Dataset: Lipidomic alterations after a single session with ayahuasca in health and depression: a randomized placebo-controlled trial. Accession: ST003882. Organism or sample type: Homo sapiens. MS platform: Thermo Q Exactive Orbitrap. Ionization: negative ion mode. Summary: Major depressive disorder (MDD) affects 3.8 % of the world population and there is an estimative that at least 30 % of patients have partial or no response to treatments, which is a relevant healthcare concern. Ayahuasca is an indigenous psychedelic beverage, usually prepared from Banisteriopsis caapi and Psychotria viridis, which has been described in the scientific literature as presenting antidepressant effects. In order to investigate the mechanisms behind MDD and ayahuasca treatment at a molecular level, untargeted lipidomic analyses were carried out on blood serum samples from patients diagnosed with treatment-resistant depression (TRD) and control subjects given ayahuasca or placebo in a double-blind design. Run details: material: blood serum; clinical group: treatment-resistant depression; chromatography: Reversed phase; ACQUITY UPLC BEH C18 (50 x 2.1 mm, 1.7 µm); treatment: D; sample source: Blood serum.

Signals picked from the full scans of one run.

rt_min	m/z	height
3.45	259.1192	6.1e4
3.46	343.0369	3.6e5
3.46	314.9156	3.1e5
3.46	217.0902	1.7e5
3.46	236.9531	1.4e5
3.46	523.0207	9.3e4
3.46	272.9229	9.0e4
3.46	376.9972	8.2e4
3.46	418.9545	7.2e4
3.46	494.9403	6.6e4
3.46	376.9437	5.9e4
3.47	379.0037	3.0e5
3.47	157.0355	1.5e5
3.47	248.0799	9.5e4
3.47	320.9937	7.8e4
3.47	418.9126	7.1e4
3.49	365.0315	2.4e5
3.49	295.9202	2.1e5
3.49	264.9461	2.0e5
3.49	434.9319	1.2e5
3.49	301.0106	1.0e5
3.49	501.0261	1.0e5
3.49	146.9184	7.0e4
3.49	461.0082	6.5e4
3.49	258.9160	6.1e4
3.50	364.9280	1.1e5
3.50	206.9804	9.7e4
3.50	279.0392	9.5e4
3.50	116.0799	6.6e4
3.50	354.9077	6.4e4
3.50	139.0071	5.9e4
3.50	436.8582	5.9e4
3.51	217.0120	3.5e5
3.51	141.0114	2.4e5
3.51	314.9803	2.4e5
3.51	209.9341	2.0e5
3.51	189.0073	1.6e5
3.51	220.0105	6.8e4
3.51	195.0855	5.6e4
3.52	194.9557	2.4e5
3.52	176.9809	1.8e5
3.52	316.9123	8.7e4
3.52	136.9360	8.0e4
3.52	492.9613	7.2e4
3.52	232.9308	6.1e4
3.52	301.0776	6.0e4
3.52	283.1916	5.7e4
3.53	302.9989	1.5e5
3.53	188.0105	1.4e5
3.53	313.1652	9.7e4
3.53	116.9286	6.5e4
3.55	268.9014	2.7e5
3.55	347.8782	1.3e5
3.55	274.9621	8.5e4
3.55	427.0017	7.7e4
3.55	329.1602	7.3e4
3.55	450.8807	6.0e4
3.55	147.9701	5.7e4
3.56	373.8975	2.8e5
3.56	140.9723	1.2e5
3.56	435.8611	8.6e4
3.56	211.9313	8.6e4
3.56	258.9161	6.4e4
3.57	451.8752	1.4e5
3.57	477.9860	9.1e4
3.57	189.9795	8.7e4
3.57	353.9290	7.3e4
3.57	287.1501	6.8e4
3.57	167.9280	6.7e4
3.58	217.0171	1.7e5
3.58	414.8725	8.3e4
3.58	259.1552	7.2e4
3.60	318.0367	8.6e4
3.60	225.1134	7.3e4
3.60	493.3385	6.1e4
3.60	212.9286	6.0e4
3.61	217.1081	6.3e4
3.61	301.1292	5.9e4
3.61	426.8527	5.8e4
3.62	173.0454	9.0e4
3.62	157.9941	7.0e4
3.62	279.0391	6.5e4
3.62	225.1494	6.2e4
3.63	256.9194	1.4e5
3.63	424.8560	1.2e5
3.63	230.9345	8.7e4
3.63	127.8973	6.1e4
3.64	146.9597	1.3e5
3.64	256.9581	7.0e4
3.64	254.9066	6.5e4
3.64	215.1652	6.1e4
3.64	381.3374	5.6e4
3.66	201.0160	1.1e5
3.66	259.1188	5.6e4
3.67	125.8999	1.0e5
3.67	367.8856	7.0e4
3.67	117.0194	6.9e4
3.67	271.2282	6.6e4
3.67	301.1655	6.4e4
3.68	385.9704	1.6e5
